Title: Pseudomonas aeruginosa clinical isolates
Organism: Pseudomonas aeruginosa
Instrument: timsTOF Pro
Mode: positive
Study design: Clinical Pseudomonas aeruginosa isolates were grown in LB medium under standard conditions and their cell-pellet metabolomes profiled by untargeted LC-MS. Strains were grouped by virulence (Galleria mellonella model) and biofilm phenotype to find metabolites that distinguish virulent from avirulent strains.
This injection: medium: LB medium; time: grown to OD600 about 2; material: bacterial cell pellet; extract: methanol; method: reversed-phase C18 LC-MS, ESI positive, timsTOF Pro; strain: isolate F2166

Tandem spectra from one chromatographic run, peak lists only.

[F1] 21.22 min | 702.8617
(81.033,6%)
(85.996,6%)
(90.977,45%)
(133.087,6%)
(156.954,10%)
(158.965,11%)
(226.951,100%)
(294.943,6%)
(362.927,9%)
(430.918,6%)

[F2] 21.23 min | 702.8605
(62.984,7%)
(89.060,15%)
(90.976,49%)
(156.956,12%)
(158.963,14%)
(226.952,100%)
(292.929,12%)
(294.942,8%)
(362.930,9%)
(526.823,7%)

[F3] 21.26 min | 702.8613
(59.051,7%)
(79.053,5%)
(90.977,90%)
(156.954,10%)
(158.965,27%)
(226.952,100%)
(227.956,8%)
(228.955,6%)
(292.930,12%)
(294.943,7%)

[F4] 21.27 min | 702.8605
(90.977,53%)
(156.955,10%)
(158.963,18%)
(226.951,100%)
(227.954,6%)
(292.930,10%)
(294.938,6%)
(391.224,5%)
(430.915,5%)
(455.963,5%)

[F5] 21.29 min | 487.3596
(80.947,12%)
(81.020,10%)
(90.976,41%)
(158.965,14%)
(165.113,18%)
(193.106,15%)
(216.923,38%)
(224.942,32%)
(226.951,9%)
(487.361,100%)

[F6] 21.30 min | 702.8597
(59.048,4%)
(89.061,4%)
(90.977,47%)
(156.954,9%)
(158.966,11%)
(224.944,5%)
(226.952,100%)
(292.926,10%)
(362.923,3%)
(430.912,6%)

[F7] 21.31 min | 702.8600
(80.946,7%)
(89.059,8%)
(90.977,92%)
(117.092,7%)
(158.965,24%)
(224.943,16%)
(226.953,100%)
(292.932,23%)
(294.931,7%)
(362.925,11%)

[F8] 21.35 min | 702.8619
(57.033,7%)
(90.977,66%)
(133.088,5%)
(156.955,16%)
(158.966,12%)
(226.951,100%)
(292.930,7%)
(294.940,7%)
(362.924,6%)
(430.914,6%)

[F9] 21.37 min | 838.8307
(62.982,14%)
(90.977,100%)
(156.955,95%)
(158.964,42%)
(226.950,97%)
(227.952,15%)
(292.929,29%)
(362.926,43%)
(430.916,17%)
(496.895,19%)

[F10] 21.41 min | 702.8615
(57.033,8%)
(90.977,100%)
(158.963,55%)
(174.134,11%)
(200.958,7%)
(206.139,9%)
(226.952,68%)
(344.254,7%)
(362.927,50%)
(430.915,20%)

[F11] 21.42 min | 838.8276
(90.977,100%)
(156.954,25%)
(158.964,9%)
(176.066,5%)
(213.013,7%)
(226.951,53%)
(292.929,10%)
(294.942,13%)
(362.928,9%)
(430.913,14%)

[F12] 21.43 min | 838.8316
(90.977,100%)
(101.059,9%)
(156.954,22%)
(158.965,16%)
(164.923,10%)
(226.952,91%)
(294.939,13%)
(360.912,7%)
(362.925,34%)
(428.910,10%)

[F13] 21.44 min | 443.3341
(81.069,12%)
(156.955,7%)
(158.097,8%)
(170.971,7%)
(177.103,7%)
(187.062,5%)
(231.097,5%)
(327.195,7%)
(331.299,6%)
(443.334,100%)

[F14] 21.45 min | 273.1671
(62.981,12%)
(80.946,19%)
(139.073,8%)
(161.129,7%)
(172.074,5%)
(184.112,17%)
(186.092,6%)
(242.095,9%)
(273.167,100%)

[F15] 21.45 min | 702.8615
(57.034,11%)
(90.977,63%)
(156.955,10%)
(158.966,20%)
(174.127,6%)
(224.940,8%)
(226.952,100%)
(292.930,22%)
(294.935,13%)
(362.926,9%)

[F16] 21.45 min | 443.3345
(65.005,7%)
(99.046,12%)
(134.090,12%)
(149.121,7%)
(191.075,11%)
(241.051,7%)
(343.297,7%)
(399.193,6%)
(441.344,7%)
(443.333,100%)

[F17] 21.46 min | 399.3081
(101.071,12%)
(130.992,10%)
(136.071,8%)
(156.956,18%)
(194.119,9%)
(197.153,7%)
(199.135,12%)
(224.943,11%)
(385.221,8%)
(399.308,100%)

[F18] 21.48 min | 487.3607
(80.949,5%)
(81.018,6%)
(94.028,7%)
(156.955,7%)
(158.964,7%)
(188.028,5%)
(194.120,6%)
(216.924,9%)
(226.951,16%)
(487.361,100%)

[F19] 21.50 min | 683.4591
(90.979,5%)
(140.067,9%)
(150.089,7%)
(174.125,6%)
(189.105,6%)
(226.956,6%)
(284.988,6%)
(576.883,6%)
(662.441,9%)
(683.463,100%)

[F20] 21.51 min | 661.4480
(80.948,5%)
(90.976,12%)
(98.106,4%)
(162.937,3%)
(184.987,7%)
(215.178,4%)
(226.952,10%)
(447.287,4%)
(573.372,4%)
(661.447,100%)

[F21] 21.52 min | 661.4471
(81.029,3%)
(129.987,4%)
(135.000,4%)
(158.965,2%)
(184.985,3%)
(210.118,2%)
(226.949,2%)
(252.978,2%)
(460.285,3%)
(661.448,100%)

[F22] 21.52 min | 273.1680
(105.034,13%)
(154.047,5%)
(167.088,7%)
(239.035,5%)
(273.169,100%)

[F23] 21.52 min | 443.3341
(90.978,9%)
(91.052,9%)
(156.954,6%)
(170.971,6%)
(175.044,8%)
(181.945,9%)
(234.130,8%)
(275.157,9%)
(399.282,6%)
(443.334,100%)

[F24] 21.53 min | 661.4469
(57.035,2%)
(80.947,1%)
(158.963,3%)
(184.986,1%)
(226.955,6%)
(232.928,2%)
(320.959,3%)
(563.519,2%)
(659.624,2%)
(661.446,100%)

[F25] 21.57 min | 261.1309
(118.063,9%)
(146.060,15%)
(147.068,14%)
(158.062,6%)
(171.114,9%)
(174.056,21%)
(175.064,12%)
(188.071,4%)
(199.132,11%)
(261.131,100%)

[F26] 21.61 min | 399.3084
(81.018,15%)
(90.974,5%)
(94.028,6%)
(101.071,6%)
(198.125,6%)
(199.072,5%)
(204.083,6%)
(284.130,6%)
(342.163,6%)
(399.308,100%)

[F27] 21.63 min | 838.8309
(90.977,100%)
(156.955,22%)
(158.964,53%)
(159.968,9%)
(226.951,84%)
(242.923,10%)
(292.926,11%)
(294.941,14%)
(362.925,17%)
(430.913,19%)

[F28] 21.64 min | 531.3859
(70.067,6%)
(90.977,23%)
(135.002,6%)
(149.116,8%)
(176.064,6%)
(191.010,9%)
(226.950,6%)
(231.063,6%)
(360.152,5%)
(531.386,100%)

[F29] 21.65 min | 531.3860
(104.994,9%)
(123.116,8%)
(135.003,10%)
(156.953,9%)
(158.950,9%)
(158.963,8%)
(191.025,10%)
(216.924,9%)
(290.191,8%)
(531.387,100%)

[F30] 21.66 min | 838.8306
(90.976,100%)
(156.954,23%)
(158.963,22%)
(224.941,11%)
(226.952,64%)
(360.921,18%)
(362.922,23%)
(428.903,16%)
(430.912,25%)
(566.886,6%)

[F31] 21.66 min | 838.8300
(90.977,100%)
(156.953,20%)
(158.964,23%)
(224.941,23%)
(226.952,98%)
(292.930,11%)
(294.941,19%)
(362.926,17%)
(430.910,15%)
(496.888,9%)

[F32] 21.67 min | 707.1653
(73.045,3%)
(90.977,4%)
(149.045,3%)
(158.966,4%)
(208.033,3%)
(242.926,3%)
(367.882,3%)
(370.345,3%)
(566.030,4%)
(707.165,100%)

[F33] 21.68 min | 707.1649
(73.048,4%)
(90.975,5%)
(158.966,4%)
(170.967,2%)
(209.029,2%)
(216.922,2%)
(226.950,3%)
(292.943,2%)
(300.081,3%)
(707.165,100%)

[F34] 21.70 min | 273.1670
(62.984,10%)
(80.948,18%)
(91.054,10%)
(155.080,11%)
(158.076,13%)
(172.077,6%)
(273.166,100%)

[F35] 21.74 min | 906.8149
(90.977,100%)
(156.953,21%)
(158.962,25%)
(224.938,15%)
(226.951,62%)
(292.930,22%)
(294.939,12%)
(362.931,17%)
(428.903,8%)
(430.913,25%)

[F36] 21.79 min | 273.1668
(69.043,12%)
(82.944,8%)
(90.985,9%)
(100.081,9%)
(109.100,7%)
(118.066,11%)
(138.908,6%)
(159.066,13%)
(256.110,5%)
(273.168,100%)

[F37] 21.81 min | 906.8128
(90.976,100%)
(122.925,10%)
(156.954,45%)
(158.963,35%)
(226.953,61%)
(294.941,13%)
(362.926,19%)
(430.910,23%)
(431.914,11%)
(496.891,10%)

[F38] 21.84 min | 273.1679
(161.028,6%)
(189.073,10%)
(190.124,8%)
(273.167,100%)

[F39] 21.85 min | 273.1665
(131.073,11%)
(156.953,10%)
(159.070,10%)
(172.072,22%)
(175.032,4%)
(273.167,100%)

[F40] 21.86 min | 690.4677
(59.058,4%)
(80.947,3%)
(89.062,3%)
(90.976,12%)
(156.954,9%)
(158.961,6%)
(226.950,6%)
(292.934,4%)
(352.893,5%)
(690.467,100%)

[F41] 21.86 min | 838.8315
(90.977,100%)
(156.955,28%)
(158.966,14%)
(226.951,85%)
(292.928,16%)
(294.939,17%)
(360.915,10%)
(362.927,12%)
(428.903,10%)
(430.912,17%)

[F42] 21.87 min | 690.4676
(90.976,15%)
(156.952,6%)
(158.964,9%)
(213.011,4%)
(216.923,7%)
(226.951,14%)
(292.931,4%)
(352.893,3%)
(688.669,4%)
(690.469,100%)

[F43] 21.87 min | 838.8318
(90.977,100%)
(156.955,21%)
(158.964,48%)
(174.132,9%)
(224.939,13%)
(226.952,86%)
(227.953,8%)
(292.927,14%)
(362.927,23%)
(430.914,41%)

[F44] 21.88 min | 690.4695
(80.946,3%)
(90.977,7%)
(156.954,3%)
(216.923,3%)
(226.951,9%)
(226.971,3%)
(420.884,4%)
(667.453,2%)
(688.672,5%)
(690.467,100%)

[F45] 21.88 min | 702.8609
(90.977,81%)
(101.070,8%)
(156.955,12%)
(158.963,31%)
(224.942,16%)
(226.952,100%)
(227.956,8%)
(292.927,18%)
(294.938,10%)
(362.925,11%)

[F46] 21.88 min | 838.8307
(90.977,100%)
(158.964,27%)
(174.123,8%)
(198.942,8%)
(226.952,61%)
(292.931,19%)
(362.925,26%)
(430.914,28%)
(496.895,8%)
(498.904,9%)

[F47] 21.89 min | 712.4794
(81.068,6%)
(96.921,5%)
(157.124,5%)
(158.966,5%)
(180.117,5%)
(216.136,6%)
(226.952,7%)
(259.912,6%)
(693.015,5%)
(712.480,100%)

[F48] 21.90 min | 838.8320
(90.976,99%)
(156.954,28%)
(158.962,28%)
(226.952,100%)
(292.932,10%)
(294.941,13%)
(360.919,12%)
(362.928,33%)
(428.902,9%)
(430.914,20%)

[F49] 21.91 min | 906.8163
(90.977,100%)
(156.954,62%)
(158.964,50%)
(226.952,51%)
(263.129,9%)
(292.929,23%)
(294.936,11%)
(362.925,36%)
(428.901,12%)
(430.913,22%)

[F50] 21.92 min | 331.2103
(80.976,8%)
(158.096,7%)
(170.969,6%)
(172.106,9%)
(184.114,7%)
(230.117,12%)
(233.083,8%)
(271.156,8%)
(315.184,7%)
(331.207,100%)

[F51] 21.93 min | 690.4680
(90.976,8%)
(156.956,3%)
(158.964,2%)
(216.923,2%)
(226.952,5%)
(282.899,2%)
(292.931,2%)
(352.897,1%)
(673.671,1%)
(690.469,100%)

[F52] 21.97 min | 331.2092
(128.953,6%)
(154.061,6%)
(158.095,7%)
(182.096,11%)
(194.023,8%)
(197.079,6%)
(198.092,10%)
(258.127,7%)
(275.119,7%)
(331.211,100%)

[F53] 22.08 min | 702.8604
(90.977,60%)
(106.953,4%)
(156.954,13%)
(158.962,14%)
(224.940,4%)
(226.952,100%)
(227.956,6%)
(292.929,10%)
(362.929,11%)
(364.933,4%)

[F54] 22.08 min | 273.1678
(90.976,9%)
(135.002,10%)
(159.070,5%)
(159.103,11%)
(167.072,12%)
(167.105,6%)
(187.013,7%)
(195.103,5%)
(231.084,4%)
(273.166,100%)

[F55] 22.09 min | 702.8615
(90.977,46%)
(101.072,8%)
(156.955,6%)
(158.964,11%)
(224.940,4%)
(226.951,100%)
(228.955,4%)
(292.929,8%)
(294.938,4%)
(700.665,3%)

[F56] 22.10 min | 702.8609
(90.976,93%)
(101.070,4%)
(156.954,5%)
(158.963,6%)
(224.943,9%)
(226.951,100%)
(227.956,7%)
(292.931,12%)
(294.936,7%)
(362.927,9%)

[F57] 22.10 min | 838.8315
(85.996,11%)
(90.977,100%)
(156.955,32%)
(158.963,19%)
(226.951,94%)
(292.929,16%)
(294.939,12%)
(362.928,29%)
(428.905,11%)
(430.915,26%)

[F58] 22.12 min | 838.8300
(90.977,100%)
(101.071,6%)
(156.954,17%)
(158.965,13%)
(226.950,36%)
(292.928,10%)
(360.915,10%)
(362.925,28%)
(430.913,18%)
(496.894,10%)

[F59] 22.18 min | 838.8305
(90.977,88%)
(156.955,14%)
(158.966,28%)
(226.952,100%)
(292.929,11%)
(294.943,11%)
(362.929,20%)
(430.913,9%)
(441.299,6%)
(498.897,6%)

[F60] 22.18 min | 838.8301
(90.977,100%)
(156.953,12%)
(158.963,11%)
(174.127,6%)
(226.952,91%)
(227.956,6%)
(292.931,14%)
(294.941,15%)
(362.929,16%)
(430.914,22%)

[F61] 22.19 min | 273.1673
(83.085,14%)
(106.065,9%)
(121.102,9%)
(273.168,100%)

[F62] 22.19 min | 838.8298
(57.032,8%)
(90.977,100%)
(101.070,8%)
(156.954,9%)
(158.964,22%)
(226.951,84%)
(294.939,14%)
(362.929,22%)
(363.933,7%)
(430.915,27%)

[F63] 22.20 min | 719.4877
(90.976,4%)
(106.949,5%)
(157.123,4%)
(226.949,7%)
(242.924,6%)
(255.162,3%)
(378.898,3%)
(430.919,6%)
(698.475,4%)
(719.491,100%)

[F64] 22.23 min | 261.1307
(109.065,11%)
(132.073,7%)
(146.061,15%)
(159.067,23%)
(218.179,6%)
(230.100,17%)
(261.130,100%)

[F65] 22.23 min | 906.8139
(90.977,100%)
(91.980,7%)
(156.956,24%)
(158.965,15%)
(226.952,49%)
(292.929,15%)
(294.937,14%)
(362.925,43%)
(430.914,15%)
(498.899,18%)

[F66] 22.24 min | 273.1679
(70.028,5%)
(80.948,4%)
(83.059,11%)
(89.937,3%)
(115.051,5%)
(133.022,6%)
(146.059,5%)
(163.147,9%)
(172.075,4%)
(273.166,100%)

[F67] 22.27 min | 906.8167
(90.976,100%)
(156.954,39%)
(158.964,44%)
(226.953,85%)
(243.928,11%)
(294.936,18%)
(362.927,35%)
(430.914,11%)
(496.890,10%)
(498.901,13%)

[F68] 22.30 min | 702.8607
(89.059,5%)
(90.977,78%)
(156.953,19%)
(158.965,9%)
(224.941,8%)
(226.952,100%)
(227.956,7%)
(294.935,9%)
(362.924,10%)
(700.670,6%)

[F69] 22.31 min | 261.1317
(93.057,9%)
(118.064,17%)
(130.064,8%)
(133.054,16%)
(134.057,15%)
(146.060,9%)
(147.067,16%)
(174.055,8%)
(192.046,10%)
(261.130,100%)

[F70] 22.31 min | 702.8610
(90.976,62%)
(156.953,10%)
(158.964,10%)
(224.940,8%)
(226.952,100%)
(292.929,11%)
(294.942,8%)
(362.926,9%)
(430.910,8%)
(700.670,9%)

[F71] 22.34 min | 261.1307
(133.981,8%)
(146.050,11%)
(146.060,8%)
(147.066,6%)
(147.813,5%)
(232.115,7%)
(234.139,10%)
(234.154,17%)
(261.131,100%)

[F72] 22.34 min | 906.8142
(90.976,100%)
(132.986,10%)
(156.954,29%)
(158.964,30%)
(226.951,47%)
(227.956,11%)
(292.934,9%)
(294.939,11%)
(362.927,22%)
(430.913,31%)

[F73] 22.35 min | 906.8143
(90.977,100%)
(156.956,11%)
(158.965,27%)
(163.035,8%)
(226.951,72%)
(227.952,10%)
(292.932,13%)
(352.197,7%)
(362.926,40%)
(430.914,31%)

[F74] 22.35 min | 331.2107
(118.066,6%)
(157.960,7%)
(158.094,10%)
(171.103,17%)
(231.125,10%)
(258.132,6%)
(287.156,6%)
(289.141,8%)
(304.264,7%)
(331.209,100%)

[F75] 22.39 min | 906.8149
(90.977,100%)
(91.981,7%)
(100.959,7%)
(156.954,27%)
(158.964,23%)
(224.943,7%)
(226.952,61%)
(362.927,33%)
(430.914,40%)
(496.888,10%)

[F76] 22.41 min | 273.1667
(104.048,8%)
(133.102,10%)
(135.117,9%)
(136.009,9%)
(147.006,6%)
(160.072,11%)
(174.094,6%)
(219.989,16%)
(258.127,6%)
(273.168,100%)

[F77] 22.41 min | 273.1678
(124.084,9%)
(146.060,7%)
(147.067,5%)
(148.064,13%)
(172.071,13%)
(172.989,10%)
(181.087,7%)
(205.045,10%)
(217.104,7%)
(273.166,100%)

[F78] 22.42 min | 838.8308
(90.977,100%)
(91.979,6%)
(101.070,9%)
(156.953,20%)
(158.965,27%)
(226.952,50%)
(292.930,4%)
(362.926,22%)
(430.912,10%)
(446.794,4%)

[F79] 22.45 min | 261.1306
(131.008,11%)
(143.067,13%)
(146.059,15%)
(148.073,7%)
(175.062,5%)
(181.001,9%)
(192.072,6%)
(261.131,100%)

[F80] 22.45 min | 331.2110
(98.982,7%)
(136.098,8%)
(144.080,16%)
(156.081,7%)
(196.031,8%)
(253.103,11%)
(258.122,8%)
(286.142,7%)
(316.186,8%)
(331.208,100%)

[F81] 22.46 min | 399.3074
(59.060,15%)
(81.016,13%)
(136.074,10%)
(144.081,9%)
(149.022,8%)
(196.114,7%)
(202.064,6%)
(203.043,6%)
(297.113,7%)
(399.308,100%)

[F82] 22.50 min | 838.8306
(90.977,100%)
(156.953,15%)
(158.963,27%)
(226.951,83%)
(292.930,22%)
(294.941,12%)
(362.927,30%)
(430.913,44%)
(836.576,13%)
(837.054,20%)

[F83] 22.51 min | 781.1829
(73.046,14%)
(75.043,8%)
(90.978,11%)
(93.055,5%)
(184.993,5%)
(187.088,5%)
(250.991,5%)
(356.070,8%)
(759.200,5%)
(781.181,100%)

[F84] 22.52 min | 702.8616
(90.977,61%)
(156.955,5%)
(158.964,19%)
(224.944,5%)
(226.952,100%)
(292.928,9%)
(294.936,6%)
(362.924,7%)
(430.911,4%)
(700.672,7%)

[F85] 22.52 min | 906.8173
(90.977,100%)
(92.981,15%)
(156.953,20%)
(158.963,39%)
(226.951,61%)
(294.938,12%)
(360.916,14%)
(362.927,42%)
(430.913,41%)
(566.892,15%)

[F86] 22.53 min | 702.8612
(90.977,61%)
(101.070,6%)
(133.086,5%)
(156.955,5%)
(158.963,17%)
(226.951,100%)
(227.958,4%)
(362.928,14%)

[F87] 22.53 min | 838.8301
(90.977,79%)
(156.953,19%)
(158.963,53%)
(170.969,10%)
(226.950,100%)
(292.929,9%)
(362.926,51%)
(430.917,33%)
(836.551,9%)
(837.066,9%)

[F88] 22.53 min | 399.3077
(80.947,7%)
(81.019,7%)
(94.026,9%)
(96.007,11%)
(165.112,10%)
(166.090,6%)
(233.116,8%)
(263.162,7%)
(270.074,9%)
(399.310,100%)

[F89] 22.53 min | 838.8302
(90.977,78%)
(156.954,13%)
(158.963,35%)
(224.941,7%)
(226.952,100%)
(294.939,14%)
(362.928,30%)
(430.914,16%)
(496.894,9%)
(837.059,8%)

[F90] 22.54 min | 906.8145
(90.976,100%)
(132.081,7%)
(156.956,23%)
(158.963,21%)
(179.004,7%)
(226.953,42%)
(242.926,12%)
(292.928,13%)
(362.925,23%)
(430.914,25%)

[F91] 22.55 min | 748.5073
(90.977,4%)
(101.071,4%)
(135.002,7%)
(147.099,4%)
(216.921,5%)
(224.941,6%)
(226.949,11%)
(321.193,4%)
(728.483,4%)
(748.507,100%)

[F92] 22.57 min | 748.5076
(90.977,6%)
(135.082,3%)
(226.951,5%)
(333.164,4%)
(653.932,3%)
(681.461,3%)
(727.491,6%)
(735.143,3%)
(746.752,3%)
(748.507,100%)

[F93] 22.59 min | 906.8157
(90.976,78%)
(156.954,20%)
(158.964,44%)
(226.952,100%)
(294.943,15%)
(362.927,17%)
(430.911,24%)
(460.923,7%)
(496.890,7%)
(498.901,7%)

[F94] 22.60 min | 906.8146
(90.977,62%)
(129.986,11%)
(156.955,23%)
(158.965,10%)
(226.951,100%)
(294.942,14%)
(362.926,41%)
(363.930,9%)
(384.154,8%)
(430.915,36%)

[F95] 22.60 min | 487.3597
(80.947,31%)
(81.018,19%)
(90.977,27%)
(158.965,22%)
(165.113,19%)
(194.116,16%)
(216.925,18%)
(224.938,12%)
(226.952,26%)
(487.358,100%)

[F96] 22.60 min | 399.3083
(67.002,6%)
(81.020,14%)
(94.026,5%)
(111.115,7%)
(122.056,5%)
(148.086,5%)
(165.112,5%)
(166.115,5%)
(332.081,5%)
(399.309,100%)

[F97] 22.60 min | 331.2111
(90.975,10%)
(97.064,10%)
(135.001,10%)
(139.148,10%)
(158.096,15%)
(170.099,9%)
(171.102,9%)
(194.025,12%)
(300.161,10%)
(331.210,100%)

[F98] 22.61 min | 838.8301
(90.977,100%)
(96.088,6%)
(156.955,6%)
(158.964,22%)
(224.942,9%)
(226.952,76%)
(294.936,9%)
(362.926,38%)
(430.915,12%)
(837.048,7%)

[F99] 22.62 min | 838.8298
(90.977,99%)
(132.080,7%)
(156.953,11%)
(158.964,9%)
(226.951,100%)
(292.930,14%)
(294.941,12%)
(362.928,18%)
(430.912,25%)
(836.555,10%)

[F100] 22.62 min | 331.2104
(98.984,8%)
(128.951,6%)
(144.081,8%)
(159.098,10%)
(184.112,8%)
(194.113,6%)
(205.045,6%)
(259.131,11%)
(265.105,6%)
(331.210,100%)
